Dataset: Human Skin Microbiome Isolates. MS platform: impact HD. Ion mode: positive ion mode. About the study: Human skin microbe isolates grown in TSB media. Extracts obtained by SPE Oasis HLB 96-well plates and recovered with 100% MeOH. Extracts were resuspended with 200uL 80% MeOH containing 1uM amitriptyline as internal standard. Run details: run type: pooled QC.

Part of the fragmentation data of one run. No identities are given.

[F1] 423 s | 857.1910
+++, > 50 %: 857.1912 | +, ≤ 10 %: 359.0238 / 855.2213

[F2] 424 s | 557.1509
+++, > 50 %: 557.1500 | ++, 10–50 %: 283.2496 | +, ≤ 10 %: 123.0144 / 181.0629 / 225.0219 / 301.0590 / 356.0544

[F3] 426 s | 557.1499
+++, > 50 %: 557.1488 | ++, 10–50 %: 301.0474 | +, ≤ 10 %: 223.0442 / 225.0472 / 227.0173 / 281.0411 / 286.9947 / 300.0517 / 357.0540 / 554.8699

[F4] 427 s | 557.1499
+++, > 50 %: 557.1501 | +, ≤ 10 %: 212.2158 / 222.0675 / 225.0244 / 237.0893 / 283.2504 / 284.9983 / 286.9954 / 301.0437 / 355.0653

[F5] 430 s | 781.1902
+++, > 50 %: 781.1901 | +, ≤ 10 %: 223.0448 / 224.0461 / 225.0282 / 281.0401 / 284.9969 / 286.9941 / 299.0495 / 300.0500 / 301.0466 / 342.0111 / 355.0610 / 356.0618 / 357.0594 / 358.0589 / 359.0194 / 360.0186 / 361.0185 / 371.0914 / 372.0923 / 373.0912 / 430.0870

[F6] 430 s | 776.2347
+++, > 50 %: 355.0611 | ++, 10–50 %: 223.0460 / 225.0279 / 281.0387 / 284.9974 / 297.0703 / 299.0492 / 300.0494 / 356.0603 / 357.0582 / 359.0195 / 360.0194 / 371.0921 / 372.0915 / 429.0831 / 430.0826 | +, ≤ 10 %: 167.0339 / 194.9818 / 341.0085 / 361.0190 / 373.0894 / 445.1147

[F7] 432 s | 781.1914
+++, > 50 %: 781.1906 | +, ≤ 10 %: 167.0330 / 223.0461 / 224.0473 / 225.0288 / 281.0378 / 284.9966 / 286.9944 / 299.0490 / 300.0499 / 301.0468 / 355.0604 / 356.0617 / 357.0587 / 358.0598 / 359.0194 / 360.0190 / 361.0171 / 371.0911 / 372.0950 / 373.0899 / 431.0790

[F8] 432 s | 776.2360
+++, > 50 %: 355.0607 | ++, 10–50 %: 223.0461 / 225.0265 / 281.0378 / 284.9965 / 299.0495 / 300.0502 / 341.0086 / 356.0614 / 357.0588 / 359.0199 / 360.0200 / 371.0927 / 372.0931 / 429.0824 / 430.0844 | +, ≤ 10 %: 149.0207 / 167.0335 / 297.0704 / 361.0178 / 373.0855 / 445.1145

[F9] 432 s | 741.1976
+++, > 50 %: 299.0494 | ++, 10–50 %: 149.0205 / 167.0329 / 221.0658 / 225.0258 / 239.0784 / 281.0370 / 284.9960 / 300.0502 / 301.0482 / 341.0075 / 344.9662 / 355.0597 / 359.0197 / 360.0212 / 361.0190 / 415.0302 / 416.0305 / 429.0820 | +, ≤ 10 %: 73.0125 / 147.0410 / 282.0366

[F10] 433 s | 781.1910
+++, > 50 %: 781.1906 | ++, 10–50 %: 355.0604 / 357.0586 | +, ≤ 10 %: 223.0463 / 224.0461 / 225.0272 / 281.0377 / 284.9970 / 285.9976 / 286.9953 / 299.0496 / 300.0505 / 301.0479 / 356.0611 / 358.0584 / 359.0200 / 360.0200 / 361.0179 / 371.0927 / 372.0943 / 373.0888 / 431.0810

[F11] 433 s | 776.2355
+++, > 50 %: 355.0604 | ++, 10–50 %: 223.0457 / 225.0255 / 281.0374 / 284.9966 / 299.0493 / 300.0505 / 341.0079 / 356.0609 / 357.0588 / 359.0191 / 360.0199 / 371.0921 / 372.0931 / 429.0822 / 430.0835 | +, ≤ 10 %: 167.0327 / 297.0696 / 301.0469 / 361.0178 / 373.0845 / 445.1133

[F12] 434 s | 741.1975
+++, > 50 %: 299.0494 / 359.0195 | ++, 10–50 %: 147.0412 / 149.0201 / 167.0327 / 221.0665 / 225.0256 / 239.0781 / 281.0371 / 284.9963 / 300.0500 / 301.0472 / 341.0089 / 344.9665 / 355.0604 / 360.0189 / 361.0180 / 415.0299 / 429.0833 | +, ≤ 10 %: 73.0117 / 282.0377 / 416.0311

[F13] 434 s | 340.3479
+++, > 50 %: 340.3479 | ++, 10–50 %: 338.2757 | +, ≤ 10 %: 102.0615 / 186.1618 / 256.2478 / 321.2989 / 338.3297

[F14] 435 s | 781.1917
+++, > 50 %: 781.1910 | ++, 10–50 %: 355.0605 / 356.0614 / 357.0589 | +, ≤ 10 %: 223.0462 / 224.0480 / 225.0293 / 281.0380 / 284.9965 / 285.9979 / 286.9949 / 299.0501 / 300.0507 / 301.0473 / 358.0592 / 359.0200 / 360.0204 / 361.0182 / 371.0926 / 372.0936 / 373.0908 / 431.0821

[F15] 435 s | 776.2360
+++, > 50 %: 355.0607 | ++, 10–50 %: 223.0460 / 225.0259 / 281.0377 / 284.9967 / 297.0697 / 299.0497 / 300.0505 / 341.0082 / 356.0614 / 357.0589 / 359.0194 / 360.0197 / 371.0926 / 372.0931 / 429.0822 / 430.0829 | +, ≤ 10 %: 149.0203 / 167.0331 / 361.0181 / 373.0854 / 445.1142

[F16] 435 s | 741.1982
+++, > 50 %: 299.0493 / 359.0191 | ++, 10–50 %: 147.0410 / 149.0205 / 167.0326 / 221.0669 / 225.0256 / 239.0784 / 281.0375 / 284.9970 / 300.0497 / 301.0474 / 341.0073 / 344.9662 / 355.0603 / 360.0196 / 361.0174 / 415.0295 / 416.0298 | +, ≤ 10 %: 73.0118 / 282.0382 / 429.0828

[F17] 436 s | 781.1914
+++, > 50 %: 781.1908 | ++, 10–50 %: 355.0607 / 356.0616 / 357.0589 | +, ≤ 10 %: 223.0462 / 224.0467 / 225.0310 / 281.0381 / 284.9968 / 285.9966 / 286.9951 / 299.0501 / 300.0498 / 301.0482 / 358.0593 / 359.0192 / 360.0200 / 361.0176 / 371.0924 / 372.0943 / 373.0888 / 431.0804

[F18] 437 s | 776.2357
+++, > 50 %: 355.0609 | ++, 10–50 %: 223.0462 / 225.0264 / 281.0378 / 284.9968 / 299.0496 / 300.0503 / 341.0078 / 356.0613 / 357.0589 / 359.0197 / 360.0202 / 371.0927 / 372.0933 / 429.0825 | +, ≤ 10 %: 149.0208 / 167.0328 / 297.0702 / 301.0478 / 361.0177 / 373.0852 / 430.0838

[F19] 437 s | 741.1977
+++, > 50 %: 299.0493 / 359.0193 | ++, 10–50 %: 147.0411 / 149.0205 / 167.0330 / 221.0665 / 225.0253 / 239.0786 / 281.0381 / 300.0503 / 301.0467 / 341.0078 / 344.9668 / 355.0599 / 360.0200 / 361.0176 / 415.0298 / 416.0294 | +, ≤ 10 %: 73.0123 / 282.0382 / 284.9965 / 429.0828

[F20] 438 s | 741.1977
+++, > 50 %: 299.0496 / 359.0202 | ++, 10–50 %: 147.0413 / 149.0204 / 167.0331 / 221.0659 / 225.0255 / 239.0787 / 281.0372 / 284.9962 / 300.0504 / 301.0466 / 341.0086 / 344.9671 / 355.0609 / 360.0211 / 361.0186 / 415.0314 | +, ≤ 10 %: 73.0123 / 282.0384 / 416.0327 / 429.0821

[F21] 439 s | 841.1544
+++, > 50 %: 841.1590 | ++, 10–50 %: 781.1923 / 782.1892 / 783.1837 | +, ≤ 10 %: 284.8008 / 301.0451 / 355.0688 / 356.0628 / 357.0554 / 420.9856 / 784.1868 / 785.1872

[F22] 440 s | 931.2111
+++, > 50 %: 931.2104 | +, ≤ 10 %: 194.9824 / 223.0459 / 268.9899 / 299.0487 / 300.0536 / 355.0630 / 356.0610 / 357.0528 / 359.0232 / 371.0930 / 429.0743 / 431.0908 / 929.2310

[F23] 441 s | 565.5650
+++, > 50 %: 282.2675 / 310.3001 | ++, 10–50 %: 281.2803 / 283.2682 / 299.2923 / 309.3132 / 311.3007 / 327.3266 | +, ≤ 10 %: 184.8687 / 284.2826 / 300.2955 / 328.3245 / 562.3974 / 563.3809 / 565.5667

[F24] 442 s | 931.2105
+++, > 50 %: 931.2089 | +, ≤ 10 %: 299.0491 / 355.0693 / 357.0576 / 415.0352 / 429.0870 / 929.2341

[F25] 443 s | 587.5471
+++, > 50 %: 587.5494 | ++, 10–50 %: 558.0132 | +, ≤ 10 %: 80.9145 / 190.8819 / 437.1905 / 455.9846 / 584.3192 / 585.4718

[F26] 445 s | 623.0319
+++, > 50 %: 540.0042 / 623.0322 | ++, 10–50 %: 331.9431 / 393.9634 / 413.9702 / 415.9662 / 455.9832 / 475.9900 / 477.9851 / 558.0140 | +, ≤ 10 %: 125.9649 / 269.9228 / 287.9339 / 289.9314 / 290.9127 / 311.9378 / 351.9505 / 353.9455 / 373.9559 / 395.9585 / 457.9786 / 541.0072

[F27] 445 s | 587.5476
+++, > 50 %: 587.5466 | ++, 10–50 %: 558.0126 | +, ≤ 10 %: 80.9157 / 393.9684 / 437.1895 / 493.9962 / 586.0420

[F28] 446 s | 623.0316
+++, > 50 %: 540.0037 / 623.0315 | ++, 10–50 %: 331.9434 / 393.9641 / 413.9707 / 415.9659 / 455.9825 / 475.9890 / 477.9853 / 558.0157 | +, ≤ 10 %: 269.9228 / 289.9297 / 290.9137 / 291.9259 / 329.9486 / 333.9406 / 351.9490 / 353.9458 / 373.9554 / 457.9765 / 541.0071

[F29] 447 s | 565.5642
+++, > 50 %: 282.2660 / 310.2999 | ++, 10–50 %: 281.2816 / 283.2685 / 299.2925 / 309.3150 / 311.3028 / 327.3276 | +, ≤ 10 %: 171.0396 / 184.8652 / 284.2769 / 300.2961 / 312.3092 / 328.3337 / 563.3835 / 565.5590

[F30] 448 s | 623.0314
+++, > 50 %: 540.0025 / 623.0314 | ++, 10–50 %: 331.9442 / 393.9631 / 413.9703 / 415.9661 / 455.9831 / 475.9902 / 477.9848 / 541.0043 / 558.0142 | +, ≤ 10 %: 125.9644 / 287.9344 / 289.9308 / 290.9159 / 291.9251 / 309.9405 / 329.9461 / 351.9509 / 373.9557 / 457.9799 / 478.9828

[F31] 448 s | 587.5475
+++, > 50 %: 587.5469 | ++, 10–50 %: 558.0115 | +, ≤ 10 %: 80.9154 / 437.1906 / 438.1910

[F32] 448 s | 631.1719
+++, > 50 %: 631.1698 | ++, 10–50 %: 355.0590 / 357.0579 | +, ≤ 10 %: 223.0433 / 225.0273 / 281.0341 / 286.9958 / 299.0501 / 300.0474 / 301.0446 / 356.0623 / 358.0555 / 359.0184 / 372.0987 / 373.0869 / 374.0915

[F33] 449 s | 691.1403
+++, > 50 %: 691.1381 | +, ≤ 10 %: 190.8811 / 223.0445 / 224.0464 / 225.0268 / 225.0425 / 226.0240 / 281.0341 / 282.0417 / 284.9918 / 299.0541 / 300.0490 / 301.0484 / 311.2829 / 355.0615 / 356.0664 / 357.0554 / 358.0578 / 359.0199 / 359.0547 / 429.0835 / 431.0788

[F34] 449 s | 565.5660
+++, > 50 %: 282.2658 / 310.2998 | ++, 10–50 %: 281.2800 / 283.2666 / 299.2932 / 309.3139 / 311.3050 / 327.3256 | +, ≤ 10 %: 190.8843 / 284.2805 / 300.3009 / 312.3061 / 328.3271 / 337.1796 / 563.3881 / 565.5660

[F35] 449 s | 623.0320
+++, > 50 %: 540.0037 / 623.0314 | ++, 10–50 %: 331.9431 / 393.9635 / 413.9694 / 415.9657 / 455.9819 / 475.9883 / 477.9849 / 541.0046 / 558.0146 | +, ≤ 10 %: 269.9223 / 289.9292 / 290.9146 / 291.9266 / 329.9487 / 351.9512 / 353.9475 / 391.9656 / 395.9595 / 457.9778 / 478.9863

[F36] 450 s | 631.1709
+++, > 50 %: 631.1713 | ++, 10–50 %: 357.0552 | +, ≤ 10 %: 138.8883 / 158.9400 / 223.0457 / 224.0448 / 225.0277 / 284.7939 / 284.9960 / 285.9968 / 286.9911 / 299.0501 / 300.0518 / 301.0458 / 355.0579 / 356.0590 / 629.4634 / 629.5525

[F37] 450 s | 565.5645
+++, > 50 %: 282.2660 / 310.2987 | ++, 10–50 %: 281.2804 / 283.2688 / 299.2923 / 309.3156 / 311.3004 / 327.3244 | +, ≤ 10 %: 284.2781 / 300.3016 / 312.3169 / 328.3369 / 563.3796 / 565.5602

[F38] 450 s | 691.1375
+++, > 50 %: 691.1393 | ++, 10–50 %: 357.0598 | +, ≤ 10 %: 84.8800 / 184.8706 / 190.8804 / 208.8955 / 223.0462 / 224.0467 / 225.0257 / 227.0254 / 299.0515 / 301.0495 / 311.2820 / 355.0569 / 356.0613 / 358.0567 / 361.0157 / 373.0879 / 523.4745 / 632.1754 / 688.5597 / 689.4524

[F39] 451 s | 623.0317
+++, > 50 %: 540.0040 / 623.0314 | ++, 10–50 %: 331.9434 / 393.9637 / 413.9712 / 415.9644 / 455.9825 / 475.9879 / 477.9847 / 558.0146 | +, ≤ 10 %: 125.9644 / 269.9235 / 289.9303 / 290.9149 / 333.9398 / 351.9518 / 353.9471 / 373.9572 / 395.9606 / 457.9791 / 541.0046 / 559.0153

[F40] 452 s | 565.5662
+++, > 50 %: 282.2670 / 310.2998 | ++, 10–50 %: 281.2802 / 283.2672 / 299.2940 / 309.3167 / 311.3027 / 327.3272 | +, ≤ 10 %: 190.8813 / 233.1080 / 284.2783 / 328.3239 / 563.2510 / 563.3773 / 563.5408 / 565.5638

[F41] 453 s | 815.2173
+++, > 50 %: 299.0494 / 355.0610 | ++, 10–50 %: 149.0204 / 167.0323 / 221.0668 / 225.0261 / 239.0795 / 240.0791 / 281.0368 / 284.9964 / 300.0486 / 344.9665 / 356.0605 / 357.0581 / 359.0194 / 415.0300 | +, ≤ 10 %: 73.0119 / 147.0419 / 301.0499 / 341.0096 / 360.0189 / 416.0287

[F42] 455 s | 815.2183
+++, > 50 %: 299.0500 / 355.0611 | ++, 10–50 %: 149.0206 / 167.0327 / 221.0670 / 225.0260 / 239.0785 / 281.0380 / 284.9972 / 300.0491 / 356.0601 / 357.0607 / 359.0169 / 415.0326 | +, ≤ 10 %: 73.0120 / 147.0396 / 240.0800 / 301.0487 / 360.0227 / 361.0175 / 418.9872 / 429.0845

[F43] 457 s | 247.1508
+++, > 50 %: 124.0597 | ++, 10–50 %: 148.0626 / 165.0896 | +, ≤ 10 %: 83.0283 / 107.0319 / 120.0524 / 125.0617 / 149.0598 / 154.0503 / 189.0934

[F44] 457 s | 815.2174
+++, > 50 %: 299.0493 / 355.0604 | ++, 10–50 %: 149.0205 / 167.0333 / 221.0667 / 225.0251 / 239.0792 / 281.0378 / 284.9964 / 300.0498 / 344.9653 / 356.0603 / 357.0596 / 359.0188 / 415.0295 / 418.9905 | +, ≤ 10 %: 240.0800 / 266.9876 / 301.0474 / 341.0075 / 360.0211 / 416.0289

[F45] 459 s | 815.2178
+++, > 50 %: 299.0488 / 355.0612 | ++, 10–50 %: 147.0409 / 149.0205 / 167.0333 / 221.0664 / 225.0255 / 239.0780 / 240.0792 / 281.0379 / 284.9971 / 300.0489 / 301.0477 / 356.0605 / 357.0586 / 359.0181 / 360.0217 / 415.0300 | +, ≤ 10 %: 266.9839 / 344.9663 / 418.9862 / 429.0797

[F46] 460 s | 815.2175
+++, > 50 %: 239.0782 / 299.0501 / 355.0604 | ++, 10–50 %: 73.0118 / 149.0204 / 167.0333 / 221.0683 / 225.0246 / 240.0787 / 281.0385 / 282.0373 / 284.9984 / 300.0497 / 301.0488 / 356.0605 / 357.0595 / 359.0184 / 360.0215 / 415.0309 | +, ≤ 10 %: 147.0402 / 344.9664 / 400.9732

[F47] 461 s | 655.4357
+++, > 50 %: 460.2900 / 655.4337 | ++, 10–50 %: 445.2662 / 461.2934 | +, ≤ 10 %: 158.9424 / 184.8659 / 255.1245 / 283.2480 / 417.2377 / 418.2401 / 443.2817 / 446.2697 / 462.2942 / 537.4802

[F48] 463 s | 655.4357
+++, > 50 %: 460.2908 / 655.4337 | ++, 10–50 %: 445.2651 / 446.2709 / 461.2913 | +, ≤ 10 %: 107.9385 / 218.1118 / 255.1196 / 311.2777 / 370.3268 / 417.2352 / 443.2873 / 447.2740 / 462.2940 / 478.3004

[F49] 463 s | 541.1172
+++, > 50 %: 541.1180 | ++, 10–50 %: 256.2462 / 283.2707 / 301.0505 / 311.2836 | +, ≤ 10 %: 107.9365 / 209.0555 / 257.2517 / 282.2635 / 283.0344 / 283.2488 / 284.2787 / 299.0524 / 300.0520 / 304.9669 / 312.2881 / 417.0257 / 539.2596 / 539.3239

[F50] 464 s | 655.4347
+++, > 50 %: 460.2898 / 655.4337 | ++, 10–50 %: 445.2678 / 461.2932 | +, ≤ 10 %: 216.9052 / 255.1223 / 283.2524 / 417.2325 / 443.2883 / 446.2682 / 447.2738 / 462.2946 / 478.3305 / 479.3074 / 653.3961

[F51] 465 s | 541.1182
+++, > 50 %: 541.1186 | ++, 10–50 %: 301.0483 | +, ≤ 10 %: 147.0418 / 151.0199 / 167.0323 / 181.0636 / 184.8675 / 221.0645 / 225.0221 / 256.2497 / 282.2677 / 283.0399 / 283.2586 / 284.2802 / 299.0492 / 300.0534 / 302.0453 / 311.2863 / 312.2877 / 346.9633 / 417.0226

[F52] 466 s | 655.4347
+++, > 50 %: 460.2910 / 655.4354 | ++, 10–50 %: 445.2673 / 461.2935 | +, ≤ 10 %: 184.8662 / 237.0930 / 283.2408 / 417.2342 / 418.2310 / 443.2887 / 446.2700 / 447.2693 / 462.2952 / 478.2987 / 479.3044

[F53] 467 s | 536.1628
+++, > 50 %: 299.0489 | ++, 10–50 %: 147.0398 / 149.0205 / 167.0344 / 239.0787 / 281.0372 / 282.0420 / 282.2651 / 300.0524 / 301.0486 / 326.9528 / 344.9635 / 359.0153 / 415.0303 | +, ≤ 10 %: 150.0208 / 221.0685 / 223.0427 / 225.0269 / 256.2509 / 283.0179 / 345.9606 / 416.0309

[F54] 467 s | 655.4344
+++, > 50 %: 460.2904 / 655.4353 | ++, 10–50 %: 445.2663 / 461.2924 | +, ≤ 10 %: 196.9755 / 228.1302 / 235.1169 / 255.1194 / 283.2517 / 311.2798 / 370.3217 / 398.3588 / 417.2358 / 418.2357 / 419.2327 / 443.2856 / 446.2705 / 447.2730 / 462.2943 / 478.3012 / 479.3102

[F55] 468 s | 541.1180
+++, > 50 %: 541.1178 | ++, 10–50 %: 256.2483 | +, ≤ 10 %: 149.0181 / 150.0238 / 167.0329 / 225.0246 / 281.0354 / 282.0389 / 282.2681 / 283.2461 / 284.0374 / 284.2829 / 299.0507 / 300.0534 / 301.0463 / 302.0480 / 303.0471 / 311.2829 / 345.9680 / 361.0165 / 538.2526 / 539.5300

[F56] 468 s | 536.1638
+++, > 50 %: 299.0506 | ++, 10–50 %: 147.0436 / 149.0205 / 167.0347 / 239.0764 / 281.0376 / 282.2652 / 300.0501 / 301.0497 / 344.9631 / 359.0205 / 415.0333 | +, ≤ 10 %: 150.0206 / 221.0690 / 223.0455 / 282.0443 / 283.0151 / 284.2790 / 326.9561 / 345.9684 / 360.0174 / 416.0292

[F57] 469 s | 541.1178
+++, > 50 %: 541.1168 | ++, 10–50 %: 256.2514 / 284.2834 / 301.0479 / 311.2842 | +, ≤ 10 %: 196.9736 / 274.2578 / 283.2571 / 299.0449 / 417.0344

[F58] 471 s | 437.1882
+++, > 50 %: 437.1884 | +, ≤ 10 %: 107.9380 / 184.8669 / 303.1149 / 435.2190 / 435.2578

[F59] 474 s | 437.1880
+++, > 50 %: 437.1872 | ++, 10–50 %: 184.8692 | +, ≤ 10 %: 100.0836 / 223.0779 / 303.1112 / 435.2642

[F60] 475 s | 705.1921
+++, > 50 %: 705.1904 | +, ≤ 10 %: 175.0099 / 196.9777 / 223.0435 / 224.0486 / 301.0521 / 355.0590 / 356.0569 / 357.0592 / 360.0157 / 361.0139 / 371.0973 / 372.0945 / 703.4523

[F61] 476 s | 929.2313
+++, > 50 %: 929.2294 | ++, 10–50 %: 299.0493 / 355.0621 / 356.0609 / 357.0582 / 360.0218 / 371.0925 / 372.0932 | +, ≤ 10 %: 167.0341 / 223.0455 / 281.0385 / 284.9975 / 301.0465 / 358.0594 / 359.0181 / 361.0182 / 373.0928 / 374.0884 / 429.0815 / 430.0885 / 431.0836 / 445.1149

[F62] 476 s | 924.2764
+++, > 50 %: 355.0606 | ++, 10–50 %: 223.0460 / 284.9959 / 299.0503 / 356.0625 / 357.0591 / 359.0197 / 360.0210 / 371.0926 / 372.0947 / 373.0859 / 429.0820 / 430.0862 / 445.1134 | +, ≤ 10 %: 149.0188 / 225.0277 / 281.0379 / 297.0701 / 300.0511 / 341.0067 / 361.0217 / 431.0815

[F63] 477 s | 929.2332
+++, > 50 %: 355.0607 / 929.2309 | ++, 10–50 %: 223.0461 / 284.9971 / 299.0504 / 356.0617 / 357.0594 / 359.0191 / 360.0184 / 371.0930 / 372.0945 / 373.0901 / 429.0834 / 430.0825 / 431.0799 | +, ≤ 10 %: 281.0371 / 285.9984 / 300.0502 / 301.0471 / 358.0609 / 361.0211 / 445.1159
